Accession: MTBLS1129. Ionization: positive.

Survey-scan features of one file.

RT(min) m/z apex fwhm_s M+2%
4.04 575.356 2.4e4 2 -
4.04 598.563 2.4e4 3 -
4.04 571.952 2.0e4 2 -
4.04 730.193 1.9e4 1 -
4.04 714.435 1.9e4 3 -
4.04 968.221 1.7e4 2 -
4.04 724.191 1.5e4 1 -
4.04 731.917 1.5e4 1 -
4.04 583.360 1.4e4 2 -
4.04 970.571 1.3e4 2 -
4.04 719.669 1.2e4 2 -
4.04 587.937 9.9e3 1 -
4.04 579.134 9.7e3 2 -
4.05 591.764 5.9e4 2 -
4.05 729.693 5.6e4 2 -
4.05 733.955 5.1e4 2 -
4.05 591.563 4.3e4 2 -
4.05 591.964 3.6e4 2 -
4.05 583.159 3.6e4 2 -
4.05 607.568 3.1e4 2 -
4.05 595.770 2.9e4 2 -
4.05 571.752 2.8e4 2 -
4.05 584.162 2.7e4 2 -
4.05 732.171 2.5e4 2 -
4.05 607.764 2.4e4 1 -
4.05 588.354 2.3e4 2 -
4.05 981.577 2.2e4 2 -
4.05 580.755 2.1e4 2 -
4.05 743.684 2.0e4 2 -
4.05 592.166 1.8e4 2 -
4.05 982.890 1.7e4 1 -
4.05 730.923 1.6e4 2 -
4.05 599.147 1.6e4 2 -
4.05 741.930 1.6e4 2 -
4.05 597.343 1.5e4 2 -
4.05 981.908 1.5e4 1 -
4.05 600.143 1.4e4 2 -
4.05 588.538 1.3e4 2 -
4.05 731.176 1.3e4 2 -
4.05 734.933 1.2e4 2 -
4.05 723.939 1.2e4 1 -
4.05 491.636 1.0e4 2 -
4.05 571.549 9.7e3 1 -
4.05 740.697 5.8e4 2 -
4.05 594.774 5.5e4 3 -
4.05 744.962 5.1e4 3 -
4.05 994.269 5.1e4 2 -
4.05 599.981 4.6e4 2 -
4.05 604.575 3.6e4 2 -
4.05 591.174 3.5e4 2 -
4.05 607.368 3.2e4 3 -
4.05 616.370 3.1e4 2 -
4.05 754.441 2.8e4 2 -
4.05 580.555 2.8e4 2 -
4.05 733.707 2.6e4 2 -
4.05 743.431 2.3e4 2 -
4.05 600.970 2.3e4 1 -
4.05 616.572 2.2e4 1 -
4.05 996.247 2.1e4 2 -
4.05 997.896 2.0e4 2 -
4.05 596.943 1.8e4 2 -
4.05 998.234 1.7e4 1 -
4.05 734.457 1.4e4 1 -
4.05 498.808 1.4e4 2 -
4.05 742.920 1.3e4 1 -
4.05 985.242 1.2e4 1 -
4.06 751.704 5.5e4 2 -
4.06 600.771 5.4e4 2 -
4.06 592.765 3.8e4 2 -
4.06 589.362 3.1e4 2 -
4.06 598.366 3.1e4 3 -
4.06 589.562 2.9e4 2 -
4.06 592.966 2.8e4 2 -
4.06 616.171 2.6e4 3 -
4.06 744.716 2.6e4 2 -
4.06 752.205 2.4e4 2 -
4.06 609.775 2.4e4 2 -
4.06 754.185 2.4e4 2 -
4.06 507.146 2.2e4 2 -
4.06 752.938 1.8e4 2 -
4.06 606.151 1.6e4 2 -
4.06 503.478 1.6e4 2 -
4.06 608.951 1.6e4 2 -
4.06 506.973 1.5e4 2 -
4.06 752.688 1.5e4 1 -
4.06 605.550 1.4e4 1 -
4.06 498.639 1.3e4 2 -
4.06 609.177 5.5e4 2 -
4.06 609.575 5.1e4 2 -
4.06 608.783 4.8e4 2 -
4.06 513.655 4.5e4 3 -
4.06 613.383 4.0e4 2 -
4.06 756.221 3.9e4 2 -
4.06 598.167 3.5e4 2 -
4.06 624.979 2.8e4 3 -
4.06 765.193 2.6e4 2 -
4.06 510.817 2.5e4 2 -
4.06 506.144 2.5e4 2 -
4.06 765.447 2.4e4 2 -
4.06 755.712 2.2e4 2 -
4.06 617.757 2.2e4 2 -
4.06 514.314 2.1e4 2 -
4.06 614.953 2.1e4 2 -
4.06 601.368 1.9e4 2 -
4.06 763.211 1.9e4 2 -
4.06 512.999 1.9e4 2 -
4.06 763.945 1.8e4 1 -
4.06 615.156 1.7e4 1 -
4.06 509.996 1.7e4 1 -
4.06 736.449 1.4e4 2 -
4.07 614.178 5.2e4 2 -
4.07 773.718 4.6e4 2 -
4.07 617.977 4.5e4 2 -
4.07 766.977 4.4e4 2 -
4.07 622.184 4.3e4 2 -
4.07 601.570 4.2e4 2 -
4.07 520.168 3.9e4 2 -
4.07 773.467 3.8e4 2 -
4.07 610.576 3.5e4 2 -
4.07 767.227 3.3e4 2 -
4.07 633.982 3.2e4 2 -
4.07 513.489 3.0e4 2 -
4.07 607.172 2.9e4 2 -
4.07 614.755 2.9e4 2 -
4.07 776.453 2.5e4 2 -
4.07 510.646 2.4e4 2 -
4.07 520.004 2.3e4 2 -
4.07 517.503 2.3e4 2 -
4.07 517.328 2.2e4 2 -
4.07 776.199 2.2e4 2 -
4.07 511.649 2.1e4 2 -
4.07 517.161 1.9e4 1 -
4.07 505.977 1.7e4 2 -
4.07 623.160 1.4e4 1 -
4.07 618.381 5.3e4 2 -
4.07 610.378 5.1e4 2 -
4.07 520.823 4.9e4 3 -
4.07 521.822 4.3e4 2 -
4.07 630.991 4.0e4 2 -
4.07 521.653 3.9e4 2 -
4.07 606.971 3.7e4 3 -
4.07 518.154 3.5e4 3 -
4.07 777.981 3.2e4 2 -
4.07 517.987 2.9e4 2 -
4.07 524.504 2.7e4 2 -
4.07 521.326 2.6e4 2 -
4.07 642.787 2.5e4 2 -
4.07 626.562 2.2e4 2 -
4.07 774.218 2.0e4 1 -
4.07 777.723 1.8e4 2 -
4.07 515.313 1.5e4 1 -
4.08 783.979 5.7e4 2 -
4.08 627.186 5.3e4 2 -
4.08 528.988 4.8e4 2 -
4.08 525.493 4.6e4 2 -
4.08 784.720 4.6e4 2 -
4.08 626.787 4.5e4 2 -
4.08 527.673 4.5e4 3 -
4.08 619.382 4.1e4 2 -
4.08 524.668 4.1e4 2 -
4.08 615.978 3.4e4 2 -
4.08 627.385 3.3e4 1 -
4.08 633.785 3.1e4 3 -
4.08 520.652 3.1e4 3 -
4.08 778.234 2.7e4 2 -
4.08 623.359 2.5e4 3 -
4.08 787.463 2.4e4 2 -
4.08 525.148 2.4e4 2 -
4.08 518.984 2.1e4 1 -
4.08 527.840 1.7e4 1 -
4.08 635.201 5.9e4 2 -
4.08 532.658 5.7e4 2 -
4.08 794.985 5.4e4 2 -
4.08 536.002 5.3e4 3 -
4.08 536.328 5.3e4 2 -
4.08 532.006 5.2e4 3 -
4.08 635.990 5.1e4 2 -
4.08 534.677 5.0e4 2 -
4.08 635.589 4.7e4 2 -
4.08 639.794 4.5e4 2 -
4.08 615.778 4.4e4 2 -
4.08 628.188 4.1e4 2 -
4.08 795.729 4.0e4 2 -
4.08 525.321 4.0e4 2 -
4.08 624.783 3.8e4 2 -
4.08 788.987 3.5e4 3 -
4.08 530.154 3.2e4 2 -
4.08 795.977 3.0e4 2 -
4.08 789.239 2.8e4 2 -
4.08 798.472 2.8e4 2 -
4.08 531.835 2.7e4 1 -
4.08 536.831 2.4e4 1 -
4.08 640.969 2.3e4 2 -
4.08 517.662 1.8e4 2 -
4.09 543.341 5.6e4 2 -
4.09 644.006 5.6e4 2 -
4.09 627.987 5.3e4 2 -
4.09 644.796 5.1e4 2 -
4.09 532.829 4.8e4 3 -
4.09 805.995 4.6e4 2 -
4.09 644.397 4.5e4 2 -
4.09 539.343 4.3e4 2 -
4.09 648.602 4.3e4 2 -
4.09 539.174 4.3e4 2 -
4.09 535.333 3.8e4 3 -
4.09 624.584 3.7e4 2 -
4.09 537.157 3.4e4 2 -
4.09 633.386 3.1e4 2 -
4.09 649.978 2.7e4 2 -
4.09 641.184 2.6e4 2 -
4.09 799.992 2.5e4 2 -
4.09 660.396 2.2e4 1 -
4.09 560.841 2.1e4 2 -
4.09 758.461 1.9e4 2 -
4.09 796.227 1.7e4 1 -
4.09 657.404 5.1e4 2 -
4.09 636.792 5.1e4 2 -
4.09 540.000 5.0e4 2 -
4.09 653.599 4.8e4 2 -
4.09 544.663 4.5e4 2 -
4.09 636.993 4.4e4 2 -
4.09 540.999 3.8e4 3 -
4.09 653.200 3.6e4 2 -
4.09 633.587 3.5e4 2 -
4.09 642.393 3.4e4 2 -
4.09 547.164 2.9e4 2 -
4.09 642.590 2.7e4 3 -
4.09 538.159 2.7e4 2 -
4.09 660.586 2.5e4 2 -
4.09 532.498 2.1e4 1 -
4.09 628.387 2.1e4 1 -
4.09 800.245 2.0e4 2 -
4.09 809.473 1.8e4 1 -
4.10 661.015 5.8e4 2 -
4.10 652.811 5.5e4 2 -
4.10 645.797 4.9e4 2 -
4.10 662.406 4.8e4 2 -
4.10 645.598 4.8e4 2 -
4.10 551.506 4.6e4 2 -
4.10 542.674 4.5e4 3 -
4.10 547.021 4.4e4 3 -
4.10 546.518 4.4e4 2 -
4.10 666.212 4.4e4 2 -
4.10 560.675 3.9e4 3 -
4.10 662.005 3.7e4 2 -
4.10 642.190 3.7e4 2 -
4.10 548.165 3.7e4 1 -
4.10 553.171 3.6e4 2 -
4.10 553.846 3.3e4 2 -
4.10 810.999 3.2e4 2 -
4.10 651.395 3.2e4 3 -
4.10 817.738 3.0e4 2 -
4.10 544.498 2.9e4 1 -
4.10 545.666 2.9e4 2 -
4.10 547.841 2.8e4 2 -
4.10 660.785 2.7e4 1 -
4.10 549.164 2.5e4 1 -
4.10 658.583 2.4e4 1 -
4.10 669.588 2.3e4 2 -
4.10 658.982 2.1e4 2 -
4.10 828.991 2.0e4 1 -
4.10 516.318 2.0e4 2 -
4.10 662.206 5.7e4 2 -
4.10 661.616 5.5e4 2 -
4.10 555.674 5.3e4 3 -
4.10 654.405 5.2e4 2 -
4.10 654.601 4.6e4 2 -
4.10 558.844 4.4e4 2 -
4.10 671.212 3.7e4 2 -
4.10 675.015 3.4e4 2 -
4.10 651.199 3.3e4 2 -
4.10 667.387 3.2e4 2 -
4.10 650.997 3.2e4 2 -
4.10 660.005 3.0e4 2 -
4.10 660.204 2.9e4 2 -
4.10 667.588 2.9e4 2 -
4.10 559.669 2.8e4 2 -
4.10 833.013 2.5e4 2 -
4.10 560.512 2.5e4 2 -
4.10 667.789 2.0e4 1 -
4.11 566.677 5.7e4 3 -
4.11 838.264 5.2e4 2 -
4.11 669.816 4.8e4 3 -
4.11 671.011 4.5e4 2 -
4.11 221.138 4.2e4 8 -
4.11 559.169 4.1e4 2 -
4.11 680.017 3.8e4 2 -
4.11 663.408 3.8e4 2 -
4.11 568.181 3.7e4 2 -
4.11 659.803 3.5e4 2 -
4.11 828.747 2.8e4 2 -
4.11 839.753 2.7e4 1 -
4.11 553.007 2.6e4 1 -
4.11 562.674 2.6e4 1 -
4.11 563.672 2.5e4 2 -
4.11 654.204 2.1e4 1 -
4.12 849.269 5.3e4 2 -
4.12 561.189 5.2e4 2 -
4.12 679.227 5.0e4 2 -
4.12 563.014 4.4e4 2 -
4.12 679.420 4.2e4 5 -
4.12 679.816 4.2e4 2 -
4.12 683.823 3.6e4 1 -
4.12 668.809 3.1e4 1 -
4.12 668.608 3.0e4 2 -
4.12 676.393 2.7e4 2 -
4.12 573.520 5.8e4 2 -
4.12 574.180 5.5e4 2 -
4.12 570.350 4.9e4 2 -
4.12 575.185 4.6e4 3 -
4.12 678.623 4.5e4 2 -
4.12 688.033 4.2e4 2 -
4.12 560.344 4.0e4 3 -
4.12 688.620 3.9e4 2 -
4.12 567.681 3.8e4 2 -
4.12 672.214 3.7e4 2 -
4.12 569.851 3.6e4 2 -
4.12 692.630 3.6e4 2 -
4.12 672.013 3.4e4 2 -
4.12 680.819 3.2e4 2 -
4.12 681.020 3.1e4 1 -
4.12 571.178 2.4e4 1 -
4.13 871.532 5.7e4 3 -
4.13 577.684 5.4e4 3 -
4.13 576.364 4.9e4 2 -
4.13 581.181 4.8e4 2 -
4.13 701.432 4.6e4 2 -
4.13 687.427 4.2e4 3 -
4.13 697.428 4.2e4 2 -
4.13 696.836 4.2e4 2 -
4.13 688.821 3.9e4 2 -
4.13 584.528 3.8e4 2 -
4.13 582.359 3.7e4 6 -
4.13 243.152 3.5e4 8 -
4.13 696.232 3.1e4 2 -
4.13 581.352 3.1e4 2 -
4.13 577.856 3.1e4 2 -
4.13 855.522 2.7e4 5 -
4.13 697.631 2.5e4 2 -
4.13 597.530 2.4e4 1 -
4.13 309.191 2.3e4 7 -
4.13 861.766 2.1e4 1 -
4.13 588.689 5.9e4 2 -
4.13 583.196 5.8e4 2 -
4.13 700.441 5.5e4 2 -
4.13 870.040 5.3e4 3 58
4.13 585.025 5.2e4 3 -
4.13 592.193 4.3e4 2 -
4.13 575.863 3.7e4 2 -
4.13 882.291 3.6e4 2 -
4.13 590.192 3.6e4 3 -
4.13 582.185 3.6e4 2 -
4.13 177.112 3.5e4 7 -
4.13 706.232 3.2e4 2 -
4.13 575.020 3.0e4 1 -
4.13 584.687 3.0e4 2 -
4.13 597.366 3.0e4 2 -
4.13 710.241 2.8e4 2 -
4.13 585.686 2.6e4 2 -
4.13 604.870 2.5e4 3 -
4.13 686.219 2.2e4 1 -
4.13 494.302 2.2e4 6 -
4.14 705.240 5.9e4 2 -
4.14 718.052 5.7e4 3 -
4.14 714.249 5.5e4 2 -
4.14 882.536 5.4e4 2 -
4.14 893.541 5.3e4 1 -
4.14 714.044 5.3e4 2 -
4.14 604.700 5.1e4 3 -
4.14 881.045 5.1e4 2 73
4.14 596.193 4.8e4 2 -
4.14 892.055 4.6e4 2 60
4.14 589.695 4.5e4 2 -
4.14 705.643 4.2e4 2 -
4.14 591.868 3.7e4 2 -
4.14 719.045 3.1e4 2 -
4.14 705.038 3.0e4 1 -
4.14 713.839 2.6e4 1 -
4.14 503.309 2.5e4 6 -
4.14 715.037 2.5e4 1 -
4.14 133.085 2.4e4 6 -
4.14 605.212 5.4e4 3 -
4.14 597.196 4.5e4 2 -
4.14 722.851 4.4e4 2 -
4.14 726.859 4.4e4 2 -
4.14 723.445 4.3e4 7 -
4.14 714.444 4.2e4 3 -
4.14 612.203 4.1e4 3 -
4.14 597.871 4.0e4 2 -
4.14 603.052 3.7e4 2 -
4.14 592.691 3.6e4 2 -
4.14 598.552 3.6e4 2 -
4.14 265.163 3.6e4 7 -
4.14 243.149 3.3e4 2 -
4.14 600.050 3.2e4 2 -
4.14 606.700 3.2e4 1 -
4.14 603.364 2.9e4 1 -
4.14 626.881 2.5e4 2 -
4.14 199.125 2.4e4 6 -
4.15 617.559 5.6e4 2 -
